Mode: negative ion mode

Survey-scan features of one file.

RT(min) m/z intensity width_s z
27.23 522.205 1.7e3 16 -
27.23 951.322 1.5e3 13 -
27.23 441.199 1.5e3 16 -
27.23 579.106 1.5e3 19 -
27.23 1145.623 1.2e3 67 -
27.27 350.918 2.4e3 470 -
27.27 405.141 1.6e3 21 -
27.27 689.114 1.2e3 13 -
27.27 834.365 1.2e3 107 -
27.32 345.156 2.8e3 16 -
27.32 291.145 2.7e3 21 -
27.32 335.135 1.6e3 26 -
27.32 403.123 1.2e3 13 -
27.39 242.944 1.9e3 134 -
27.39 449.168 1.2e3 17 -
27.43 162.954 3.5e3 26 -
27.43 762.177 1.3e3 27 -
27.47 947.455 3.9e3 14 1
27.47 793.185 3.2e3 41 -
27.51 367.104 8.2e3 18 1
27.51 304.113 2.1e3 134 -
27.51 433.209 1.3e3 14 -
27.55 362.599 3.7e3 44 2
27.55 947.166 3.1e3 32 1
27.55 426.135 1.3e3 97 -
27.55 855.157 1.2e3 23 -
27.58 839.191 5.2e3 43 1
27.58 945.168 4.3e3 41 -
27.58 761.174 3.1e3 43 -
27.58 597.184 2.9e3 51 -
27.58 565.194 1.8e3 57 -
27.58 241.735 1.8e3 38 -
27.58 577.253 1.5e3 13 -
27.58 290.944 1.4e3 117 -
27.58 904.352 1.3e3 10 -
27.58 813.215 1.2e3 15 -
27.62 771.202 1.8e4 40 -
27.62 222.956 3.2e3 331 -
27.62 559.208 1.7e3 25 -
27.62 329.700 1.5e3 122 -
27.62 152.288 1.4e3 17 -
27.62 794.188 1.3e3 51 -
27.62 180.973 1.2e3 80 -
27.69 311.114 3.1e3 15 -
27.69 965.263 1.5e3 10 -
27.72 355.104 2.1e3 17 -
27.76 708.066 3.1e3 41 -
27.76 1041.646 2.8e3 1051 -
27.76 648.125 2.4e3 38 -
27.76 673.070 1.9e3 33 -
27.76 362.075 1.2e3 34 -
27.79 697.214 3.7e3 122 -
27.79 615.363 3.4e3 15 -
27.79 603.056 3.1e3 10 -
27.79 661.406 2.4e3 134 -
27.79 773.208 2.2e3 37 -
27.79 649.368 2.1e3 109 -
27.79 755.080 1.7e3 27 -
27.79 1223.547 1.3e3 30 -
27.82 417.177 1.5e4 19 1
27.82 717.076 5.9e3 38 -
27.82 1026.250 2.8e3 41 1
27.82 672.144 2.6e3 35 -
27.82 485.165 2.3e3 19 -
27.82 693.098 1.9e3 26 -
27.82 591.141 1.5e3 15 -
27.82 807.098 1.4e3 27 -
27.82 287.953 1.4e3 36 -
27.86 305.076 1.4e4 43 2
27.86 798.336 3.8e3 10 -
27.86 301.035 2.5e3 30 -
27.86 667.107 2.5e3 36 -
27.86 719.076 2.4e3 44 -
27.86 609.184 2.3e3 45 -
27.86 965.097 1.4e3 38 -
27.86 609.224 1.3e3 34 -
27.86 672.076 1.2e3 24 -
27.89 713.113 5.2e3 41 1
27.89 689.075 4.9e3 37 -
27.89 691.073 4.6e3 43 -
27.89 622.255 3.5e3 10 -
27.89 1219.308 3.4e3 30 -
27.89 679.142 3.0e3 38 -
27.89 152.288 2.3e3 25 -
27.89 960.265 2.2e3 30 -
27.89 327.578 1.9e3 25 -
27.89 859.119 1.9e3 28 -
27.89 615.334 1.7e3 15 -
27.89 609.085 1.6e3 24 -
27.89 609.068 1.3e3 27 -
27.93 792.133 4.7e3 40 1
27.93 609.103 2.3e3 36 -
27.93 653.113 2.1e3 43 -
27.93 668.255 1.9e3 103 -
27.93 338.569 1.6e3 37 -
27.93 726.314 1.3e3 16 -
27.93 603.082 1.2e3 25 -
27.96 853.100 5.5e3 43 -
27.96 671.071 4.0e3 40 -
27.96 851.101 3.2e3 41 -
27.96 361.572 2.9e3 38 -
27.96 699.180 2.1e3 28 -
27.96 609.196 2.0e3 38 -
28.00 678.140 1.1e4 44 -
28.00 607.132 2.8e3 44 -
28.00 1220.309 2.1e3 32 -
28.00 785.061 1.8e3 28 -
28.00 413.204 1.6e3 8 -
28.00 1321.645 1.3e3 8 -
28.03 457.209 7.8e3 16 -
28.03 609.112 2.8e3 41 -
28.03 301.035 2.4e3 23 -
28.03 395.193 1.4e3 27 -
28.07 1110.542 1.9e3 19 -
28.07 746.128 1.8e3 18 -
28.07 997.345 1.4e3 15 -
28.07 692.076 1.2e3 36 -
28.10 219.966 2.7e3 126 -
28.13 603.074 1.5e3 19 -
28.16 996.341 3.3e3 19 -
28.16 947.452 2.4e3 18 -
28.16 1100.691 1.9e3 136 -
28.16 152.288 1.7e3 7 -
28.16 725.292 1.7e3 11 -
28.16 1050.302 1.5e3 32 -
28.19 160.957 6.2e3 40 -
28.19 162.954 4.1e3 55 -
28.19 823.166 2.6e3 11 -
28.19 559.208 2.1e3 21 -
28.19 728.276 2.0e3 29 -
28.19 725.262 1.7e3 13 -
28.19 726.149 1.2e3 31 -
28.22 385.602 1.5e4 11 2
28.22 855.157 1.2e4 13 1
28.22 1074.311 1.2e4 11 1
28.22 833.123 9.5e3 13 1
28.22 257.070 7.8e3 11 -
28.22 805.124 7.4e3 13 1
28.22 815.230 6.9e3 11 -
28.22 907.180 6.7e3 13 -
28.22 1013.157 5.0e3 11 1
28.22 829.162 4.9e3 11 1
28.22 862.379 4.6e3 7 -
28.22 788.193 4.0e3 11 -
28.22 923.145 3.5e3 11 -
28.22 787.119 3.4e3 13 -
28.22 747.180 3.3e3 9 -
28.22 824.116 2.9e3 13 1
28.22 967.150 2.8e3 11 -
28.22 419.598 2.4e3 11 -
28.22 901.108 2.2e3 15 -
28.25 861.174 5.0e3 13 1
28.25 1095.549 2.4e3 19 -
28.25 725.279 1.8e3 13 -
28.25 815.169 1.5e3 8 -
28.25 725.119 1.5e3 7 -
28.28 411.131 5.1e3 21 -
28.28 1135.665 1.9e3 17 -
28.28 316.948 1.4e3 128 -
28.28 373.188 1.4e3 19 -
28.28 441.199 1.2e3 15 -
28.31 846.214 7.8e3 12 1
28.31 665.173 4.2e3 11 -
28.31 442.927 1.7e3 12 -
28.31 760.829 1.6e3 14 -
28.31 1051.295 1.5e3 10 -
28.31 742.196 1.4e3 14 -
28.31 661.387 1.2e3 8 -
28.34 174.956 1.8e3 48 -
28.34 248.961 1.3e3 41 -
28.38 180.973 1.2e3 39 -
28.47 877.336 5.0e3 141 -
28.47 741.192 4.8e3 20 -
28.50 792.133 1.4e4 23 -
28.50 745.125 1.3e4 10 -
28.50 854.102 7.9e3 10 -
28.50 740.104 4.8e3 11 -
28.53 726.148 1.1e4 17 -
28.58 709.044 1.4e4 16 -
28.58 609.251 8.5e3 16 -
28.58 653.138 8.4e3 9 -
28.58 609.268 8.2e3 13 -
28.60 609.206 1.6e4 13 -
28.60 1237.793 1.5e4 9 2
28.60 609.076 1.4e4 9 -
28.60 609.215 1.3e4 14 -
28.60 414.561 1.3e4 11 -
28.60 609.058 1.0e4 13 -
28.60 609.050 8.6e3 14 -
28.60 609.242 8.5e3 14 -
28.60 322.563 7.7e3 17 -
28.63 707.046 1.8e4 14 -
28.63 1329.291 1.7e4 9 2
28.63 707.113 1.7e4 19 -
28.63 945.183 1.4e4 9 2
28.63 653.113 1.0e4 14 -
28.63 693.115 8.2e3 19 -
28.66 609.104 1.8e4 17 -
28.66 1281.229 1.7e4 9 1
28.66 898.110 1.3e4 23 -
